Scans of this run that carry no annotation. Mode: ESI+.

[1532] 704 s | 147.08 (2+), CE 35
(129.89; 1000)

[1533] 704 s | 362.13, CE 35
(146.90; 71), (198.00; 58), (215.93; 1000)

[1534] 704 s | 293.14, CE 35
(130.89; 48), (131.89; 109), (146.96; 768), (147.92; 1000), (188.95; 48), (232.81; 81), (276.15; 85)

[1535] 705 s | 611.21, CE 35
(175.00; 195), (396.02; 619), (463.18; 160), (467.35; 113), (475.25; 290), (512.89; 1000), (522.34; 136), (593.32; 165)

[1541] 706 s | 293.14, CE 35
(129.95; 60), (146.93; 1000)

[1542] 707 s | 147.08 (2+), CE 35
(129.87; 1000)

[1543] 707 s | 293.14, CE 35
(129.94; 81), (130.97; 72), (131.84; 60), (146.96; 760), (147.92; 1000), (232.10; 51), (232.96; 45), (276.05; 120), (285.18; 64)

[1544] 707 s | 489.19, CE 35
(147.00; 1000), (254.81; 61), (313.14; 48), (342.98; 111), (372.14; 48), (415.80; 56), (471.25; 136)

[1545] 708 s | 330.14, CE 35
(183.96; 1000), (311.98; 452)

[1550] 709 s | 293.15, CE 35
(130.00; 58), (132.00; 84), (146.98; 1000), (147.94; 901), (231.97; 130), (232.80; 76), (275.96; 217), (276.84; 46), (284.65; 51)

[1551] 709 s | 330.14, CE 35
(183.96; 1000), (286.20; 82), (312.19; 577)

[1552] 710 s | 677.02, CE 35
(305.02; 108), (358.04; 126), (420.38; 217), (497.16; 47), (519.04; 92), (530.75; 118), (541.33; 64), (560.73; 92), (579.04; 1000), (587.26; 488), (616.35; 128), (658.98; 69)

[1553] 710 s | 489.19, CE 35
(146.96; 1000), (273.32; 66), (288.31; 88), (317.14; 52), (326.88; 95), (342.99; 275), (391.03; 78), (470.96; 465), (472.42; 102), (473.34; 40)

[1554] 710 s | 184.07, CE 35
(59.88; 142), (85.87; 1000), (124.79; 287)

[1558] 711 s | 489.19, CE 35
(146.98; 1000), (305.29; 41), (342.99; 242), (359.83; 47), (385.92; 49), (390.89; 156), (471.10; 106)

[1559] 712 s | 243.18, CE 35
(103.92; 1000)

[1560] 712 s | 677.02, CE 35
(342.43; 196), (370.18; 186), (404.93; 188), (421.68; 86), (481.89; 97), (493.03; 157), (530.80; 85), (541.04; 729), (572.92; 350), (578.90; 1000), (584.85; 339), (616.27; 104)

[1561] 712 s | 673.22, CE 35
(353.18; 166), (379.03; 542), (411.25; 176), (412.97; 166), (425.00; 369), (471.28; 370), (509.17; 417), (527.10; 1000), (553.13; 329), (569.38; 233), (569.99; 185), (575.01; 890), (655.08; 173)

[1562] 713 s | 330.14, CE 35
(184.05; 1000), (231.99; 47), (285.56; 46), (312.01; 619), (312.89; 84)

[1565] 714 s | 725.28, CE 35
(366.94; 98), (369.34; 99), (465.15; 150), (472.95; 135), (478.94; 109), (486.98; 173), (522.00; 403), (541.26; 355), (577.94; 289), (621.20; 89), (626.92; 1000), (634.94; 156)

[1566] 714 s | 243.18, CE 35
(103.91; 1000)

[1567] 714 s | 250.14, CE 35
(96.91; 756), (102.96; 44), (135.95; 1000), (147.06; 57), (148.19; 153), (187.12; 50), (189.95; 86), (204.94; 57), (207.84; 61), (222.19; 268), (232.07; 550), (239.68; 61)

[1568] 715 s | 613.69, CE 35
(226.55; 93), (293.11; 103), (296.10; 93), (333.31; 123), (367.22; 78), (373.06; 104), (391.35; 151), (465.79; 124), (467.12; 432), (476.76; 104), (481.08; 827), (501.91; 213), (515.04; 1000), (516.18; 510), (574.79; 139), (578.01; 124), (595.41; 263), (596.21; 292)

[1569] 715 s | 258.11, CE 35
(103.92; 1000)

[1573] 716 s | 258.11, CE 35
(103.91; 1000)

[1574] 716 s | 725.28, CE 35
(205.98; 611), (237.33; 75), (296.91; 167), (313.23; 316), (367.27; 164), (370.92; 248), (416.91; 335), (466.84; 184), (479.00; 671), (509.37; 93), (521.36; 94), (559.56; 658), (620.94; 213), (624.76; 84), (626.93; 1000), (663.99; 186), (666.99; 235)

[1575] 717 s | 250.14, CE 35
(96.77; 125), (135.93; 1000), (141.09; 43), (151.96; 75), (163.89; 58), (189.90; 51), (191.22; 48), (192.23; 123), (195.14; 64), (197.30; 43), (214.13; 59), (218.24; 77), (232.07; 236), (233.16; 265)

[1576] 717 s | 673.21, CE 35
(222.06; 61), (308.20; 70), (326.25; 54), (375.71; 114), (428.13; 62), (430.18; 62), (488.09; 114), (526.55; 411), (574.93; 1000), (638.38; 54)

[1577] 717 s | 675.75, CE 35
(332.86; 68), (357.74; 124), (378.29; 180), (429.09; 65), (455.13; 151), (479.09; 163), (492.55; 126), (495.28; 102), (503.18; 82), (511.70; 84), (529.05; 132), (529.89; 299), (542.92; 61), (577.00; 1000), (577.97; 250), (615.21; 535), (625.97; 148), (657.92; 75)

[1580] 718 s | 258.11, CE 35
(103.93; 1000)

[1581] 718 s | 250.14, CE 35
(96.96; 874), (103.96; 42), (106.90; 50), (135.91; 1000), (164.88; 59), (190.01; 50), (203.85; 230), (218.18; 122), (232.44; 243)

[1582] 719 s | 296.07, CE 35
(103.96; 1000), (236.98; 674), (278.03; 41)

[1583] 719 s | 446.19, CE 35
(221.79; 250), (226.18; 157), (296.07; 426), (307.78; 327), (314.03; 209), (315.02; 122), (348.68; 1000), (372.65; 243), (428.00; 150), (428.73; 871), (429.99; 285)

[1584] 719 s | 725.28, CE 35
(204.01; 277), (221.87; 105), (254.78; 224), (394.98; 731), (416.42; 431), (493.37; 189), (510.18; 119), (522.29; 399), (547.35; 105), (553.31; 423), (562.88; 245), (578.88; 1000), (591.51; 367), (592.69; 354), (621.38; 133), (627.13; 763), (676.83; 293)

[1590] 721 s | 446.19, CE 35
(163.25; 96), (244.18; 219), (258.21; 310), (265.92; 218), (292.90; 261), (295.98; 797), (299.87; 93), (343.22; 1000), (348.75; 75), (372.79; 66), (390.99; 343), (428.97; 436)

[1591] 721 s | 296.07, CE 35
(103.92; 1000), (236.94; 648)

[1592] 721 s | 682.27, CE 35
(254.88; 1000), (258.38; 82), (296.09; 89), (324.82; 218), (339.26; 84), (340.04; 137), (380.07; 48), (381.13; 205), (416.83; 349), (544.31; 99), (546.26; 62), (578.93; 126), (583.96; 643)

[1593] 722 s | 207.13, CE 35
(132.93; 137), (134.85; 70), (146.95; 42), (150.98; 91), (170.15; 83), (171.07; 122), (179.18; 122), (183.75; 58), (189.09; 1000), (189.91; 167), (190.89; 73), (192.01; 50)

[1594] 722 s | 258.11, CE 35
(103.93; 591), (104.89; 1000)

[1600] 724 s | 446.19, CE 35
(163.13; 123), (185.05; 111), (258.23; 111), (292.77; 184), (296.11; 111), (325.22; 676), (330.50; 123), (342.66; 431), (348.69; 595), (384.45; 324), (418.56; 164), (428.17; 344), (428.83; 1000)

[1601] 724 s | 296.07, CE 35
(103.91; 1000), (236.88; 678)

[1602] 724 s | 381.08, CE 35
(201.09; 92), (216.14; 86), (217.02; 65), (219.07; 69), (234.10; 232), (239.00; 77), (260.98; 712), (268.38; 58), (282.11; 113), (290.47; 1000), (291.15; 354), (292.00; 123), (305.08; 108), (308.37; 185), (320.82; 328), (335.11; 130), (337.19; 82), (363.08; 201)

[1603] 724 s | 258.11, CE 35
(103.90; 568), (104.92; 1000)

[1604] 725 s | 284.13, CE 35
(103.92; 438), (110.99; 43), (125.84; 264), (149.80; 73), (163.71; 72), (168.01; 744), (171.98; 44), (185.93; 75), (205.99; 407), (211.90; 45), (240.26; 40), (247.94; 1000), (249.24; 74), (256.12; 122), (257.27; 42), (265.91; 682), (267.16; 136), (267.94; 68)

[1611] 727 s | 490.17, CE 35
(147.93; 1000)

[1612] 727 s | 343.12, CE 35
(288.78; 49), (324.91; 1000)

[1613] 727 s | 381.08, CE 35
(115.95; 60), (162.61; 73), (204.88; 63), (219.27; 48), (275.23; 45), (278.85; 44), (290.28; 1000), (291.05; 297), (320.89; 119)

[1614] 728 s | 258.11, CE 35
(103.92; 550), (104.93; 1000)

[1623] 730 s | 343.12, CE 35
(283.19; 48), (325.00; 1000)

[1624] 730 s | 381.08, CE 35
(219.10; 169), (269.02; 98), (290.58; 1000), (296.19; 78), (299.42; 355), (308.42; 112), (321.03; 318), (362.31; 166)

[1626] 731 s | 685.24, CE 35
(252.97; 74), (324.91; 294), (342.82; 102), (404.50; 159), (486.86; 1000), (487.56; 47), (504.31; 189), (580.97; 222), (587.04; 106), (593.33; 123), (630.49; 94), (648.81; 225), (650.78; 187), (666.68; 349)

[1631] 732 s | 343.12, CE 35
(288.78; 57), (324.90; 1000)

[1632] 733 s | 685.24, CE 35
(324.33; 116), (325.16; 232), (342.18; 70), (378.68; 258), (385.15; 113), (403.13; 50), (480.82; 90), (481.98; 132), (486.86; 1000), (487.75; 228), (504.90; 449), (522.90; 128), (595.23; 263), (603.63; 137), (643.04; 76), (648.78; 724), (666.75; 624), (667.57; 179)

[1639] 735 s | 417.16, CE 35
(162.89; 117), (237.16; 50), (254.96; 1000), (288.46; 43), (325.34; 64), (399.24; 75)

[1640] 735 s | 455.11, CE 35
(267.06; 113), (275.24; 288), (293.06; 1000), (307.06; 127), (342.17; 86), (348.42; 146)

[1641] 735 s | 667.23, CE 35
(249.28; 219), (250.12; 102), (288.96; 252), (295.16; 108), (309.33; 59), (324.46; 342), (325.12; 471), (342.84; 696), (384.73; 102), (471.23; 80), (486.60; 1000), (488.01; 61), (495.67; 126), (528.95; 82), (601.45; 52), (606.03; 70), (630.01; 63), (648.88; 688)

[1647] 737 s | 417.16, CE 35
(162.83; 83), (254.91; 1000), (313.31; 99), (324.43; 42), (325.07; 45), (325.91; 78), (399.37; 137)

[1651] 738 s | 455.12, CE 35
(292.35; 280), (293.11; 1000), (357.36; 98), (408.96; 129), (437.34; 181)

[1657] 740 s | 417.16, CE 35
(162.98; 381), (172.78; 115), (199.00; 71), (204.97; 123), (213.20; 78), (237.42; 87), (247.38; 91), (249.79; 203), (254.99; 1000), (308.96; 246), (324.82; 94), (334.98; 139), (371.14; 55), (399.38; 292)

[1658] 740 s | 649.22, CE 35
(192.58; 42), (223.07; 99), (240.89; 81), (254.19; 105), (259.55; 55), (272.09; 117), (289.07; 241), (289.77; 112), (324.93; 1000), (325.92; 456), (369.46; 71), (370.40; 47), (486.31; 60), (487.48; 174), (489.19; 227), (548.71; 58), (581.86; 72), (620.58; 46)

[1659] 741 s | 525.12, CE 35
(354.13; 54), (363.13; 1000)

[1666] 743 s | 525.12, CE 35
(363.05; 1000)

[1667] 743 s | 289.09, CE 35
(98.92; 72), (126.90; 330), (134.86; 63), (145.00; 92), (162.77; 137), (164.97; 73), (198.99; 65), (211.05; 95), (223.05; 190), (225.01; 135), (229.03; 49), (234.95; 48), (240.98; 127), (243.05; 117), (253.01; 496), (259.19; 60), (261.08; 105), (271.06; 1000)

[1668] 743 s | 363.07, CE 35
(128.87; 182), (144.65; 120), (147.23; 182), (162.78; 182), (200.90; 386), (216.19; 263), (250.02; 182), (273.24; 1000), (281.14; 313), (327.48; 512)

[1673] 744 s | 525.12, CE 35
(363.09; 1000)

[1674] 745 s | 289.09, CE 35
(126.91; 205), (144.91; 299), (162.83; 135), (169.04; 60), (181.02; 91), (192.97; 73), (195.05; 82), (199.06; 130), (207.04; 62), (210.93; 208), (223.08; 185), (225.03; 189), (228.98; 91), (243.00; 93), (253.06; 419), (259.06; 64), (261.02; 88), (270.99; 1000)

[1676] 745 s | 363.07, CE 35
(129.19; 171), (154.94; 119), (195.10; 111), (200.92; 739), (208.96; 105), (214.68; 171), (216.13; 259), (246.26; 272), (250.22; 182), (272.39; 304), (273.15; 1000), (281.54; 766), (285.92; 111), (301.12; 110), (326.87; 237), (343.98; 344), (345.21; 485), (353.17; 225)

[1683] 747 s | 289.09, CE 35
(98.75; 50), (126.90; 272), (134.87; 48), (140.69; 51), (144.86; 292), (165.00; 55), (170.93; 48), (188.97; 64), (198.85; 135), (206.61; 59), (211.01; 232), (223.15; 83), (229.06; 71), (241.12; 169), (242.97; 134), (253.08; 530), (261.03; 125), (271.02; 1000)

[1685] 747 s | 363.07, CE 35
(147.09; 105), (200.89; 649), (223.11; 152), (247.20; 321), (272.35; 936), (273.24; 1000), (280.82; 894), (281.53; 287), (282.22; 103), (286.02; 262), (326.14; 213), (344.30; 443), (345.00; 99)

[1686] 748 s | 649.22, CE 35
(324.99; 267), (325.92; 63), (326.99; 174), (489.16; 1000), (490.16; 79), (525.09; 41), (604.27; 42), (621.09; 186)

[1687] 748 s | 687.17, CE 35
(363.15; 75), (525.13; 1000)

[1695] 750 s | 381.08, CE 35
(200.96; 192), (219.05; 1000), (291.14; 168), (363.24; 240)

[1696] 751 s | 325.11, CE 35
(126.94; 48), (144.89; 50), (162.75; 84), (164.93; 84), (254.94; 97), (260.70; 111), (270.92; 76), (272.91; 233), (288.32; 42), (288.92; 145), (290.77; 1000), (309.07; 79)

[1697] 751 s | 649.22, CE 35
(271.04; 45), (325.03; 172), (325.89; 85), (327.06; 112), (489.15; 1000), (490.32; 73), (507.02; 43), (540.05; 51)

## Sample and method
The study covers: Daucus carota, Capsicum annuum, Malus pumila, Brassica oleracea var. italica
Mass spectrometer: LTQ-FT (Thermo Fisher Scientific)
Sample: tissue: fruit; isolate: KDRI2022_SE62_KP006; organism: Solanum melongena
Project: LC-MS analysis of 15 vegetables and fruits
